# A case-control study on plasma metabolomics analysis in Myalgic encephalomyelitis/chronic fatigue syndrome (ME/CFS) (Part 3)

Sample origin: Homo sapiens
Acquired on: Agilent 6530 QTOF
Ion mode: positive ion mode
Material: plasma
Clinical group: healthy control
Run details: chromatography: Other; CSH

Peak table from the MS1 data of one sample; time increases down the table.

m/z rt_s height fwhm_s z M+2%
228.206 22 2.3e3 4 - -
391.286 22 2.7e3 5 - -
138.122 23 4.3e3 3 - -
162.119 23 3.1e3 3 - -
350.300 24 7.0e3 2 - -
139.056 24 3.9e3 3 - -
241.221 24 3.4e3 5 - -
157.114 24 2.5e3 12 - -
256.171 24 3.6e3 5 - -
338.095 24 2.9e3 7 - -
272.145 24 2.4e3 3 - -
250.986 25 8.2e3 8 - -
237.175 25 2.6e3 3 - -
249.138 25 2.4e3 4 - -
135.083 25 4.0e3 10 - -
262.130 26 3.0e3 4 - -
380.281 26 2.9e3 5 - -
148.091 26 2.4e3 7 - -
350.255 26 4.2e3 3 - -
123.085 26 2.9e3 3 - -
120.091 26 2.7e3 7 - -
351.247 26 2.4e3 3 - -
140.070 27 8.6e3 2 - -
261.133 27 7.2e3 4 - -
201.168 27 7.2e3 2 - -
300.194 27 6.2e3 4 - -
204.123 27 6.2e3 2 - -
150.112 27 5.6e3 2 - -
138.120 27 4.1e3 4 - -
550.625 27 2.5e3 4 - -
233.079 27 7.2e3 1 - -
432.274 27 4.8e3 5 - -
127.074 27 3.9e3 5 - -
344.226 28 7.8e3 2 - -
256.176 28 6.8e3 3 - -
388.254 28 5.3e3 3 - -
476.304 28 2.8e3 3 - -
522.876 28 2.6e3 6 - -
169.119 28 3.9e3 5 - -
147.082 28 3.8e3 4 - -
170.120 29 8.9e3 2 - -
125.089 29 7.0e3 16 - -
125.986 29 5.5e3 17 - -
478.299 29 3.7e3 2 - -
160.166 29 3.4e3 4 - -
177.110 29 3.2e3 2 - -
128.142 29 2.5e3 2 - -
280.159 29 6.5e3 3 - -
255.230 29 6.0e3 5 - -
191.126 29 5.8e3 3 - -
241.212 29 4.9e3 5 - -
155.151 29 4.6e3 3 - -
167.104 29 3.4e3 8 - -
283.170 29 2.7e3 7 - -
192.127 29 2.3e3 6 - -
258.102 30 5.6e3 4 - -
221.141 30 3.3e3 3 - -
172.128 30 2.6e3 3 - -
276.197 31 3.2e3 3 - -
152.102 31 2.4e3 2 - -
271.154 32 4.5e3 4 - -
136.068 32 3.0e3 9 - -
317.278 32 2.7e3 4 - -
235.153 32 7.8e3 2 - -
185.118 32 2.9e3 3 - -
389.162 33 8.8e3 2 - -
266.172 33 7.7e3 2 - -
345.306 33 4.5e3 2 - -
167.099 33 2.5e3 7 - -
313.193 33 7.5e3 2 - -
303.306 33 5.8e3 53 - -
275.277 34 4.7e3 5 - -
283.261 34 3.9e3 6 - -
350.251 34 4.7e3 7 - -
380.279 34 2.5e3 3 - -
139.120 35 4.1e3 17 - -
214.090 35 4.1e3 7 - -
301.147 35 6.4e3 7 - -
298.199 35 5.6e3 3 - -
308.204 35 3.9e3 6 - -
241.217 35 3.9e3 4 - -
336.200 35 3.5e3 4 - -
367.262 35 2.7e3 9 - -
263.215 35 2.6e3 4 - -
246.235 36 3.7e3 6 - -
292.177 36 8.6e3 4 - -
924.014 36 3.7e3 18 - -
283.178 37 6.2e3 4 - -
258.097 37 6.0e3 2 - -
232.153 37 5.2e3 6 - -
303.308 37 5.2e3 7 - -
391.275 37 3.5e3 3 - -
222.110 37 3.0e3 5 - -
270.021 37 2.5e3 18 - -
305.210 38 3.0e3 3 - -
237.171 38 2.7e3 6 - -
924.024 38 2.6e3 7 - -
224.129 38 2.3e3 5 - -
257.168 39 6.3e3 4 - -
323.199 39 5.4e3 7 - -
391.281 39 3.3e3 8 - -
269.198 39 9.9e3 3 - -
192.137 39 4.6e3 5 - -
167.013 39 4.3e3 21 - -
342.263 41 6.5e3 4 - -
218.129 41 3.2e3 4 - -
226.205 41 4.8e3 7 - -
167.104 42 2.4e3 6 - -
258.103 43 4.4e3 5 - -
140.076 43 3.2e3 13 - -
272.260 44 8.7e3 4 - -
275.275 44 5.5e3 40 - -
330.184 44 4.6e3 4 - -
241.219 44 3.2e3 7 - -
383.326 44 2.9e3 21 - -
136.070 44 2.6e3 4 - -
159.033 44 2.3e3 5 - -
338.093 44 2.3e3 8 - -
387.264 44 6.4e3 4 1 -
212.194 44 3.6e3 7 - -
300.146 45 1.1e4 66 - -
368.276 45 4.4e3 3 1 -
135.083 46 4.6e3 23 - -
356.279 46 4.5e3 2 - -
222.113 46 3.1e3 5 - -
145.092 46 2.6e3 3 - -
783.498 46 2.3e3 21 1 -
246.240 46 2.6e3 12 - -
299.256 46 2.6e3 7 - -
138.124 47 4.7e3 6 - -
276.198 47 3.4e3 19 - -
344.279 47 8.3e3 4 - -
363.260 47 5.7e3 2 - -
400.328 47 2.7e3 2 - -
212.191 48 4.0e3 5 - -
924.016 48 3.9e3 34 - -
255.230 48 3.5e3 13 - -
420.275 48 2.7e3 2 - -
218.123 48 2.7e3 8 - -
231.142 48 2.6e3 6 - -
312.160 48 8.2e3 5 - -
214.092 48 3.5e3 15 - -
380.277 49 3.3e3 18 - -
228.105 49 3.3e3 5 - -
130.100 49 3.3e3 6 - -
167.103 49 3.2e3 5 - -
283.182 50 2.7e3 6 - -
323.196 50 5.7e3 38 - -
162.116 50 3.2e3 12 - -
228.109 51 2.7e3 2 - -
214.250 51 8.4e3 2 - -
163.097 51 2.6e3 5 - -
272.259 52 5.0e3 6 - -
242.120 52 4.7e3 3 - -
330.206 52 2.6e3 6 - -
250.988 52 6.1e3 34 - -
273.168 52 4.3e3 2 - -
272.262 53 4.3e3 5 - -
140.080 53 3.1e3 4 - -
748.038 53 2.9e3 7 - -
162.117 53 2.9e3 4 - -
301.145 53 5.4e3 27 - -
332.275 53 4.3e3 3 - -
191.177 53 3.1e3 2 - -
218.122 53 2.8e3 5 - -
198.184 53 2.6e3 3 - -
179.121 53 2.5e3 13 - -
125.090 54 6.8e3 3 - -
130.103 54 3.4e3 5 - -
350.299 54 9.0e3 3 - -
370.295 54 6.6e3 4 - -
420.327 54 3.6e3 3 - -
253.234 54 2.8e3 3 - -
151.097 55 5.5e3 25 - -
230.246 55 4.6e3 2 - -
272.148 55 3.2e3 2 - -
274.032 55 2.4e3 3 - -
242.122 55 4.8e3 4 - -
136.068 55 3.2e3 5 - -
351.293 55 3.0e3 5 - -
241.217 56 4.2e3 6 - -
164.124 56 2.6e3 6 - -
371.323 56 6.1e3 2 - -
255.233 56 3.9e3 7 - -
283.260 57 3.6e3 3 - -
542.323 58 9.3e3 3 1 -
272.257 58 3.9e3 8 - -
230.245 58 2.7e3 6 - -
350.292 59 7.7e3 4 - -
200.073 59 6.0e3 5 - -
258.100 59 5.9e3 11 - -
214.089 59 4.3e3 4 - -
224.126 59 3.2e3 2 - -
338.092 59 3.0e3 6 - -
380.278 59 2.9e3 6 - -
518.324 60 5.5e3 4 1 -
453.229 60 3.1e3 13 - -
140.078 60 2.6e3 2 - -
275.274 61 5.7e3 17 - -
139.121 61 4.1e3 20 - -
316.227 62 5.7e3 3 - -
152.048 63 3.5e3 4 - -
270.204 63 5.7e3 3 - -
283.262 63 3.4e3 6 - -
239.145 63 3.4e3 5 - -
241.219 64 4.6e3 27 - -
255.229 64 3.4e3 4 - -
222.118 65 2.9e3 8 - -
150.106 65 2.4e3 6 - -
167.018 65 2.3e3 7 - -
125.093 65 7.5e3 10 - -
226.210 65 5.2e3 21 - -
270.022 65 2.7e3 9 - -
348.303 65 2.4e3 4 - -
509.477 66 4.6e3 3 - -
214.089 66 4.2e3 5 - -
205.187 66 2.3e3 23 - -
354.276 66 8.3e3 3 - -
200.072 66 5.2e3 4 - -
276.200 66 2.9e3 3 - -
218.125 66 2.4e3 3 - -
168.119 66 2.4e3 9 - -
212.194 67 5.0e3 15 - -
272.260 67 4.2e3 4 - -
125.090 69 6.7e3 9 - -
218.122 69 2.9e3 10 - -
231.139 70 2.3e3 6 - -
350.291 71 5.3e3 3 - -
214.091 71 3.8e3 5 - -
526.293 71 2.8e3 4 - -
307.218 71 4.0e3 4 - -
550.928 71 3.6e3 16 - -
246.240 71 3.1e3 19 - -
217.107 72 2.5e3 8 - -
371.251 72 6.9e3 2 - -
239.149 72 4.2e3 7 - -
380.277 72 2.4e3 11 - -
546.917 73 4.7e3 17 - -
272.255 73 3.5e3 5 - -
633.226 73 3.9e3 3 - -
241.222 73 3.5e3 10 - -
228.210 73 3.1e3 9 - -
152.054 73 3.0e3 6 - -
566.321 73 2.7e3 2 - -
224.127 73 2.3e3 7 - -
255.231 74 5.0e3 14 - -
214.190 74 2.8e3 8 - -
628.349 74 7.0e3 3 - -
280.166 74 5.4e3 4 - -
165.112 74 5.0e3 28 - -
162.119 74 4.6e3 14 - -
626.302 74 4.4e3 2 - -
538.458 74 4.3e3 3 - -
302.145 74 2.7e3 3 - -
246.241 74 2.6e3 3 - -
367.264 74 2.4e3 9 - -
230.139 75 8.3e3 70 - -
542.321 75 5.5e3 3 - -
705.163 75 3.5e3 3 - -
703.160 75 3.1e3 3 - -
240.229 75 2.6e3 5 - -
466.292 75 4.6e3 3 - -
135.082 75 4.3e3 15 - -
399.250 75 4.2e3 3 - -
486.354 75 2.6e3 2 - -
645.204 75 2.4e3 3 - -
167.015 75 2.4e3 7 - -
150.105 75 2.3e3 10 - -
200.075 76 6.7e3 25 - -
478.293 76 4.3e3 2 - -
222.114 76 3.4e3 14 - -
205.189 76 3.3e3 16 - -
467.288 76 2.4e3 3 - -
547.925 76 4.0e3 25 - -
272.262 76 3.5e3 5 - -
572.332 76 3.2e3 2 - -
125.089 77 7.1e3 9 - -
708.490 77 6.6e3 2 1 -
752.516 77 4.6e3 2 - -
664.463 77 9.1e3 3 1 -
125.094 78 6.6e3 9 - -
250.987 78 6.2e3 14 - -
136.066 78 3.3e3 7 - -
130.103 78 2.7e3 9 - -
120.085 78 2.5e3 6 - -
488.357 78 9.2e3 2 1 -
444.331 78 4.7e3 2 - -
139.122 78 3.4e3 11 - -
291.254 79 9.3e3 3 - -
430.317 79 4.5e3 2 - -
323.198 79 4.1e3 5 - -
167.011 79 2.4e3 4 - -
301.144 79 6.5e3 11 - -
331.283 79 5.0e3 3 - -
570.355 79 4.7e3 3 1 -
214.090 79 3.3e3 5 - -
281.166 80 6.5e3 4 - -
546.353 80 3.3e3 3 - -
218.123 80 2.7e3 3 - -
281.163 81 7.0e3 3 - -
253.233 81 4.6e3 5 - -
508.339 81 3.4e3 4 - -
130.099 81 2.9e3 5 - -
145.082 81 2.3e3 7 - -
585.229 82 6.9e3 3 - -
518.324 82 3.3e3 3 - -
587.226 82 2.9e3 2 - -
219.203 82 2.3e3 8 - -
239.150 83 3.4e3 7 - -
301.291 83 2.9e3 8 - -
453.229 83 2.9e3 14 - -
301.147 83 5.7e3 4 - -
146.980 83 2.9e3 25 - -
231.137 83 2.5e3 5 - -
196.133 83 2.3e3 4 - -
212.195 84 5.8e3 5 - -
424.341 84 7.5e3 3 - -
135.083 84 4.2e3 14 - -
425.344 85 3.9e3 2 - -
367.266 85 3.0e3 5 - -
559.949 85 2.4e3 12 - -
350.300 86 7.1e3 7 - -
380.280 86 2.8e3 4 - -
348.309 86 2.6e3 4 - -
218.121 86 3.0e3 4 - -
270.021 86 2.4e3 10 - -
331.284 87 4.5e3 2 - -
253.233 87 3.4e3 6 - -
256.175 87 2.7e3 3 - -
139.118 87 4.0e3 7 - -
214.089 87 3.1e3 8 - -
228.206 87 3.0e3 5 - -
242.121 88 5.2e3 41 - -
228.108 88 2.8e3 10 - -
748.038 88 2.5e3 16 - -
300.149 88 7.4e3 4 - -
130.101 88 3.1e3 3 - -
962.175 89 4.1e3 4 - -
144.173 89 4.0e3 37 - -
523.881 89 5.5e3 5 1 -
811.603 89 4.0e3 4 - -
205.187 89 3.8e3 9 - -
167.013 89 2.8e3 10 - -
140.073 89 2.8e3 9 - -
219.205 89 2.5e3 23 - -
634.240 89 2.4e3 4 - -
1080.560 90 9.3e3 2 1 75
958.934 90 6.9e3 2 2 -
602.296 90 6.0e3 6 1 -
576.281 90 5.8e3 4 1 40
651.444 90 5.4e3 2 - -
1055.638 90 4.6e3 2 - -
1017.682 90 4.4e3 2 - -
711.270 90 3.6e3 3 2 -
1487.000 90 3.6e3 2 - -
960.429 90 2.7e3 2 - -
380.284 90 2.6e3 3 - -
555.390 90 9.2e3 3 - -
532.900 90 5.1e3 5 1 -
559.940 90 2.8e3 4 1 -
924.015 91 3.7e3 39 - -
125.091 91 6.8e3 11 - -
200.073 91 5.7e3 6 - -
540.376 91 4.1e3 3 - -
998.146 91 3.7e3 5 1 65
224.130 91 3.3e3 9 - -
454.290 91 3.1e3 2 - -
963.179 91 2.7e3 3 - -
231.139 91 2.6e3 3 - -
302.143 91 2.6e3 6 - -
566.945 91 2.4e3 10 - -
679.163 92 5.7e3 5 1 81
280.162 92 6.8e3 20 - -
621.202 92 3.0e3 2 - -
253.239 93 3.9e3 2 - -
272.262 93 3.8e3 18 - -
338.092 93 3.3e3 26 - -
218.122 93 2.9e3 5 - -
208.124 93 2.3e3 8 - -
258.100 93 5.6e3 23 - -
120.089 93 2.5e3 5 - -
133.137 93 2.4e3 4 - -
212.193 94 5.8e3 15 - -
283.261 94 3.1e3 9 - -
391.284 94 2.6e3 9 - -
502.351 94 2.6e3 4 - -
167.100 94 2.5e3 11 - -
331.280 95 4.5e3 7 - -
403.232 95 3.6e3 2 - -
305.245 95 3.2e3 6 - -
380.279 95 2.8e3 6 - -
390.270 95 2.4e3 3 - -
566.949 95 2.4e3 4 - -
250.987 95 5.3e3 7 - -
854.582 95 3.7e3 4 - -
504.342 95 3.0e3 2 - -
246.241 95 2.9e3 15 - -
810.557 96 4.2e3 4 - -
222.113 96 3.2e3 9 - -
562.951 96 3.1e3 19 - -
